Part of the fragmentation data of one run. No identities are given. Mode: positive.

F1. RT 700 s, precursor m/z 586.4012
569.422	10000
568.342	1379
552.528	263
551.783	426
545.336	581
541.378	1030
540.547	558
538.212	265
528.531	254
527.844	275
526.342	1184
525.442	493
523.416	1777
512.232	365
505.370	919
487.368	7979
486.720	364
435.320	1665
431.229	1686
409.346	268
407.313	262
405.402	279
311.280	285
297.366	224
269.125	367
245.257	282
201.174	781
184.008	226

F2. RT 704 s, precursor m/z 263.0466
246.061	327
245.181	10000
243.263	202
227.124	1003
224.118	389
222.121	1155
221.132	1560
219.078	405
218.082	456
205.143	471
204.208	179
203.056	1627
193.161	197
189.107	369
183.227	215
182.198	225
179.167	381
178.219	146
177.167	257
167.148	495
159.076	187
151.178	554
137.073	237
135.112	724
129.150	257
123.150	449
121.149	168
109.150	161

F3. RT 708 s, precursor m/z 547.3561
542.340	204
538.277	509
530.500	942
529.275	3882
515.316	276
503.101	181
502.249	10000
489.365	198
488.390	933
487.381	889
484.412	359
483.366	158
455.160	616
448.531	217
446.517	363
443.386	153
442.266	493
429.299	137
405.423	770
365.209	165
363.298	224
362.387	2034
361.327	332
329.202	197
324.139	139
270.326	272
262.150	139
217.996	139

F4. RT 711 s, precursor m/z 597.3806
580.244	2000
579.372	10000
574.979	1710
565.650	952
561.258	2542
553.345	1912
552.656	1801
551.921	1725
542.290	2189
541.206	4119
539.490	1164
537.547	1808
534.321	3330
505.428	1321
498.013	1968
494.230	1255
492.788	936
449.247	5366
447.861	1038
434.346	1537
425.464	1215
423.168	1940
412.306	1493
398.261	1295
397.349	1027
356.160	1390
355.189	2085
209.010	927

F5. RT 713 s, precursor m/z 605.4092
588.454	178
587.323	247
569.526	102
560.441	449
549.203	101
548.231	162
547.380	10000
546.403	2091
545.281	306
542.302	485
267.309	193
265.334	338

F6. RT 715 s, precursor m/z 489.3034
436.173	230
433.241	1152
432.240	385
377.178	10000
376.175	6084
375.172	872
374.107	217
321.115	1458
320.113	1667
319.107	605
265.246	216
256.292	199
176.994	299
166.889	226

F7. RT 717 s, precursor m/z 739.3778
722.205	3850
721.460	6343
720.732	5112
719.585	1616
704.339	3037
699.618	1936
695.811	1516
694.467	2866
680.398	1951
679.279	3047
665.472	4082
663.605	1353
658.494	1338
653.607	1443
647.545	1805
643.970	1322
641.779	4592
638.963	1252
621.402	1522
597.442	1313
554.559	10000
545.459	1888
523.511	1656
508.415	1267
499.255	1868
453.257	1439
432.308	1503
237.070	2949

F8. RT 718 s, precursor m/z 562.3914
545.270	2103
544.337	4863
531.195	668
518.404	555
517.238	10000
504.349	833
502.251	1259
499.410	2634
498.583	508
494.169	1775
489.315	1755
488.678	568
487.434	872
481.304	412
471.357	414
463.390	609
461.197	534
450.363	486
449.141	8867
447.334	442
441.304	520
431.409	399
404.375	569
393.034	794
331.292	492
304.317	396
289.236	425
137.093	431

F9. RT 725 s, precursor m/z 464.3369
464.341	10000
447.131	3672
446.279	1115
433.145	163
419.311	1143
409.312	288
408.146	2212
405.089	316
401.081	395
387.227	477
303.201	162
298.165	544
297.162	508
285.201	220
267.243	217
261.124	197
257.213	262
243.154	983
219.205	183
217.202	322
213.063	213
171.047	162
161.081	171
159.061	214
144.975	391
135.088	230
121.101	178
104.979	149

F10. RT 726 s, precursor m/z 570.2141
553.318	3491
552.305	10000
525.454	2854
514.447	756
512.349	287
507.369	1344
489.488	374
483.978	160
478.192	257
465.235	724
451.260	162
449.269	2573
444.344	175
433.296	158
429.685	155
425.382	155
403.445	196
391.439	255
386.134	248
385.271	7939
371.254	219
355.267	211
311.355	677
293.142	374
277.314	210
221.143	169
203.125	221
154.912	167

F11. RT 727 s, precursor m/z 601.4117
584.506	862
583.568	630
582.763	594
569.461	267
563.243	264
560.310	294
556.171	3904
555.444	1052
546.249	296
545.230	1444
543.304	816
542.091	289
541.294	466
527.018	699
509.212	246
503.517	237
502.324	390
497.271	876
495.201	1120
488.237	534
482.241	264
453.282	393
452.139	10000
451.226	3601
450.148	3586
449.215	1445
341.367	283
313.343	254

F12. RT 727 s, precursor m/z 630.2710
481.174	10000
425.112	5513
369.182	338
369.051	232
313.119	168
195.042	1115
121.101	113
95.086	175

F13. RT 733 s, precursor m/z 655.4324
648.782	225
644.167	240
638.285	560
637.414	1203
620.104	170
611.798	202
610.404	797
602.400	184
601.163	282
600.258	982
599.266	10000
597.452	1591
596.780	284
592.634	368
581.419	290
551.253	166
545.366	3381
543.263	894
529.236	273
507.383	174
487.283	201
481.350	222
463.712	290
371.303	331
369.205	464
341.296	528
295.236	180
286.684	335

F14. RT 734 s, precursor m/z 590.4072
582.374	246
574.291	458
573.420	10000
572.159	1544
555.446	552
554.334	278
549.350	211
547.344	158
546.391	283
545.288	1505
542.261	571
534.284	215
533.086	383
530.433	433
527.464	459
524.240	208
516.589	208
490.326	360
486.209	201
485.343	656
467.447	173
447.293	163
437.177	163
427.355	222
421.385	160
413.319	163
306.016	233
266.172	160

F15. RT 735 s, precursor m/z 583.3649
566.395	3838
565.361	10000
560.929	1212
553.353	1737
547.185	1062
543.161	1499
540.289	1141
538.303	3435
537.133	1031
527.180	1658
525.339	7109
524.532	1582
523.242	2773
520.452	3718
518.629	1068
485.371	1000
482.190	6255
481.176	2214
480.400	1229
478.489	1064
456.382	1014
450.332	1368
398.165	1565
373.441	1417
348.154	993
245.093	1971
239.162	1042
222.208	1054

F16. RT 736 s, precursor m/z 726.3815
724.425	5264
709.347	4871
708.403	10000
693.541	1122
690.422	2438
685.250	1393
681.465	2196
670.709	1890
668.275	3311
666.562	2036
663.249	2915
642.373	1401
639.354	1238
628.472	8174
627.618	2134
583.781	1869
573.463	2496
566.388	1390
565.271	1521
542.473	1780
541.287	1151
540.426	1196
481.243	1351
459.241	1238
439.306	1644
407.355	1385
365.231	1753
364.351	1289

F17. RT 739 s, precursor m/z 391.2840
373.278	673
346.136	208
335.192	257
328.347	166
303.313	108
279.848	431
279.104	9595
261.067	2139
259.845	126
167.020	1495
148.981	10000
113.072	3386

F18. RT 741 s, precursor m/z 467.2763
458.339	350
450.380	2083
449.305	10000
431.390	737
426.131	351
425.434	461
423.374	408
422.424	1497
421.514	1021
411.258	1492
410.156	597
409.032	406
407.260	450
404.417	732
389.329	1241
387.315	338
375.279	678
373.189	316
357.010	392
353.278	309
327.188	433
326.195	304
313.386	508
265.271	380
237.134	329
184.057	360
123.152	397
113.139	312

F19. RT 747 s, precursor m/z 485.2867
485.292	10000
477.070	601
468.320	2839
467.363	1448
457.038	310
455.075	189
454.026	280
448.892	246
444.887	149
441.334	254
440.294	1144
439.388	148
437.063	263
429.277	2876
426.368	208
425.140	545
422.293	1188
411.449	219
384.436	222
380.276	298
368.313	157
359.227	836
339.245	182
337.309	368
331.249	305
285.153	180
267.259	142
127.144	188

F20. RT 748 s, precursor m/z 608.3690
591.413	10000
590.423	4770
580.214	2136
573.542	2685
563.405	3211
553.293	5212
552.301	1932
550.522	2235
548.217	1204
545.036	1230
535.428	1292
534.669	1345
533.525	1089
520.435	967
517.273	1450
511.396	1704
510.424	2848
508.172	990
507.387	5148
505.282	1247
503.302	2926
473.461	1088
467.252	1021
465.916	990
436.437	1063
422.876	1745
391.311	1241
325.323	984

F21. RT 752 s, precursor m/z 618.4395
607.612	316
601.573	853
600.383	3647
590.144	273
583.359	494
574.456	488
573.393	10000
561.921	322
560.490	4280
559.631	413
555.451	1321
546.419	1004
545.420	309
537.331	406
520.936	646
519.407	1321
517.162	337
503.554	385
488.382	344
485.377	400
461.303	282
447.292	436
379.239	387
335.205	344
291.292	604
209.176	301
177.142	320
131.985	2830

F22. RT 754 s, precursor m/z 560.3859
543.945	820
543.309	2993
542.338	2405
525.486	1255
516.066	782
515.350	10000
514.396	742
504.951	906
497.289	631
488.336	551
487.415	6265
479.464	1481
462.429	829
461.518	1324
431.346	1343
429.430	1225
423.419	488
409.281	649
403.236	1881
361.399	1786
354.374	502
325.320	656
293.279	594
285.203	615
227.077	1993
225.083	501
221.165	593
125.094	627

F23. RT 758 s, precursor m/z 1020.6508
1012.192	4873
1004.334	7267
1003.616	8121
1002.850	10000
993.747	5406
975.396	1289
935.659	1829
933.991	1226
924.494	4627
893.766	2155
890.514	3235
856.820	4426
783.413	4407
767.547	4131
712.758	5295
586.447	5186
578.448	5850
534.370	1312
533.533	3022
532.460	9157
531.445	3544
529.555	4512
390.247	9925
376.192	5828
366.006	1830
307.276	5817

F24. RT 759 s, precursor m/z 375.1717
375.172	5278
319.110	10000
263.047	5063

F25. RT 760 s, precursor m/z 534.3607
500.204	314
496.136	301
489.303	4050
433.240	9829
432.238	4802
377.178	10000
376.175	8003
375.174	1628
350.795	310
347.839	282
319.103	409
236.021	261
99.933	263

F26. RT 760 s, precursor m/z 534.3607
489.344	10000
488.381	3403
487.577	359
433.307	2009
432.291	1335
431.264	192

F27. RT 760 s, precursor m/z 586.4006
569.423	2225
568.333	1553
546.117	451
545.286	1926
541.371	1593
539.451	267
527.361	712
526.342	1176
525.196	387
523.307	1467
512.290	238
511.169	307
505.469	516
492.712	204
488.164	571
487.246	10000
463.290	216
451.197	287
431.116	909
405.459	277
367.435	207
362.260	209
349.202	240
347.245	211
345.396	323
327.208	383
258.200	239
193.075	259

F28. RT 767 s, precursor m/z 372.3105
356.042	2177
355.287	361
354.216	669
330.085	278
329.162	114
327.122	2003
314.191	830
313.209	10000
312.196	300
309.155	761
283.203	275
269.203	135
260.134	981
259.211	598
242.147	208
241.202	213
229.266	155
211.181	1243
196.954	105
187.097	110
147.067	115
129.018	238
85.016	1580

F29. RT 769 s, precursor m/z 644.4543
627.492	10000
626.484	3259
609.511	532
600.427	552
599.410	1917
597.318	632
586.349	539
585.410	896
584.472	1140
581.350	3611
569.900	654
568.586	484
563.551	1393
552.300	839
545.885	562
539.257	440
513.670	365
503.474	428
487.344	487
465.425	478
435.396	1638
406.317	424
402.248	396
357.312	575
353.257	674
309.268	570
265.174	380
201.144	409

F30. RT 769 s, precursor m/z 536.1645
434.243	307
433.236	150
417.865	132
415.036	1794
379.181	615
378.181	1224
377.178	975
376.176	365
359.029	1349
355.068	260
344.976	3682
341.018	825
326.966	897
312.109	117
299.062	10000
283.029	218
281.051	8496
275.938	114
239.095	719
225.043	994
223.064	957
221.084	1512
192.790	110
184.074	129
167.055	1509
149.045	7427
147.066	564
112.912	115

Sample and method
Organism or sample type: Mus musculus
Acquired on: LTQ Orbitrap Velos Pro
Run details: material: lung; time: 4 days; method: lipidomics LC-MS/MS positive mode, LTQ Orbitrap Velos Pro
Dataset: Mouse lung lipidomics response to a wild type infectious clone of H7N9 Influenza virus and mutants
